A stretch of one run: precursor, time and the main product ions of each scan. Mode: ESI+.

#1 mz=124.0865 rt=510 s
Small peaks [up to 5%]: 123.9631 / 124.0319
Mid-size peaks [5 to 25%]: 123.0925
Big peaks [over 25%]: 124.0865

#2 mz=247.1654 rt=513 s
Small peaks [up to 5%]: 206.0980
Mid-size peaks [5 to 25%]: 80.9458 / 83.0588 / 107.9676 / 165.0977 / 165.1119 / 189.1117 / 189.1326 / 198.1086 / 206.1360 / 247.1632
Big peaks [over 25%]: 124.0848

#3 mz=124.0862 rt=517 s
Small peaks [up to 5%]: 83.0610
Big peaks [over 25%]: 124.0865

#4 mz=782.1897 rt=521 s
Small peaks [up to 5%]: 175.1394 / 288.0068 / 300.0594 / 349.0243 / 355.0694 / 357.0719 / 358.0751 / 369.2909 / 371.0985 / 372.1114 / 373.0951 / 426.6526 / 429.0786 / 430.0785 / 431.0961 / 436.1111 / 443.0476 / 446.1275 / 447.1183 / 503.1029 / 575.4061 / 652.9465 / 685.2277 / 714.0450 / 778.2735
Mid-size peaks [5 to 25%]: 299.0612 / 302.0604
Big peaks [over 25%]: 782.1908

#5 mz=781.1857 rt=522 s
Small peaks [up to 5%]: 75.0421 / 198.8537 / 216.0133 / 225.0475 / 239.0933 / 269.9687 / 286.0067 / 297.0814 / 299.0693 / 344.0021 / 357.0663 / 371.0998 / 373.1030 / 374.0990 / 429.0835 / 431.0888 / 445.1120 / 446.1198 / 447.1222 / 506.1025 / 693.9894 / 694.9898 / 762.4910 / 777.8581
Mid-size peaks [5 to 25%]: 355.0708 / 356.0753 / 372.1068
Big peaks [over 25%]: 781.1911

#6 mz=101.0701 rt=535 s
Mid-size peaks [5 to 25%]: 100.0465 / 100.2356
Big peaks [over 25%]: 100.0735 / 101.0704

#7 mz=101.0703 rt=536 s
Small peaks [up to 5%]: 100.1091
Mid-size peaks [5 to 25%]: 101.1145
Big peaks [over 25%]: 101.0702

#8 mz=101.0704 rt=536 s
Small peaks [up to 5%]: 101.1451
Mid-size peaks [5 to 25%]: 100.0764 / 100.1105
Big peaks [over 25%]: 101.0695

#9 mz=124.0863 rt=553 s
Small peaks [up to 5%]: 83.0589
Big peaks [over 25%]: 124.0865

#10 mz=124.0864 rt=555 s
Small peaks [up to 5%]: 83.0613
Big peaks [over 25%]: 124.0865

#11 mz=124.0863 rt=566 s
Small peaks [up to 5%]: 107.0614
Big peaks [over 25%]: 124.0862

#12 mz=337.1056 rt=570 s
Small peaks [up to 5%]: 125.0206 / 137.0568 / 171.1284 / 208.0838 / 227.0771 / 249.1072 / 263.0940 / 276.1671 / 307.0657 / 335.1884
Mid-size peaks [5 to 25%]: 82.0255 / 212.1281 / 213.1331 / 220.0817 / 239.0879 / 251.1237 / 275.1248 / 301.0749 / 335.1425
Big peaks [over 25%]: 337.1059

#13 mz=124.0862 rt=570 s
Small peaks [up to 5%]: 123.9653
Mid-size peaks [5 to 25%]: 123.0867 / 124.0375
Big peaks [over 25%]: 124.0870

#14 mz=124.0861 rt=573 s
Small peaks [up to 5%]: 83.0557
Big peaks [over 25%]: 124.0863

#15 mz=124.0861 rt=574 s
Small peaks [up to 5%]: 83.0616
Big peaks [over 25%]: 124.0861

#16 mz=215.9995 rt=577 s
Small peaks [up to 5%]: 130.0568
Mid-size peaks [5 to 25%]: 87.9378 / 173.9627 / 173.9877 / 174.9852 / 214.1199
Big peaks [over 25%]: 87.9759 / 215.9984

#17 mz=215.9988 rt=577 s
Small peaks [up to 5%]: 192.0240
Mid-size peaks [5 to 25%]: 80.9430 / 88.9803 / 124.0831 / 129.0036 / 153.9387 / 174.9927 / 192.9674
Big peaks [over 25%]: 87.9759 / 173.9885 / 216.0012

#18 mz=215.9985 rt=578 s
Mid-size peaks [5 to 25%]: 105.9875 / 214.2467 / 215.9995
Big peaks [over 25%]: 87.9759 / 173.9887

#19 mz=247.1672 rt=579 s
Mid-size peaks [5 to 25%]: 80.9479 / 107.0572 / 149.1197 / 153.9879 / 193.1453 / 214.1303
Big peaks [over 25%]: 124.0859

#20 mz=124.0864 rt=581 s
Mid-size peaks [5 to 25%]: 83.0634
Big peaks [over 25%]: 124.0856

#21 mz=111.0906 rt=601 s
Small peaks [up to 5%]: 88.0044
Mid-size peaks [5 to 25%]: 82.9332 / 97.0103 / 98.0057
Big peaks [over 25%]: 111.0910

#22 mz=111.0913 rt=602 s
Mid-size peaks [5 to 25%]: 82.9379
Big peaks [over 25%]: 111.0921

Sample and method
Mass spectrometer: maXis
Run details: run type: blank; method: reverse phase C18, ESI positive, maXis II
Data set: twin study
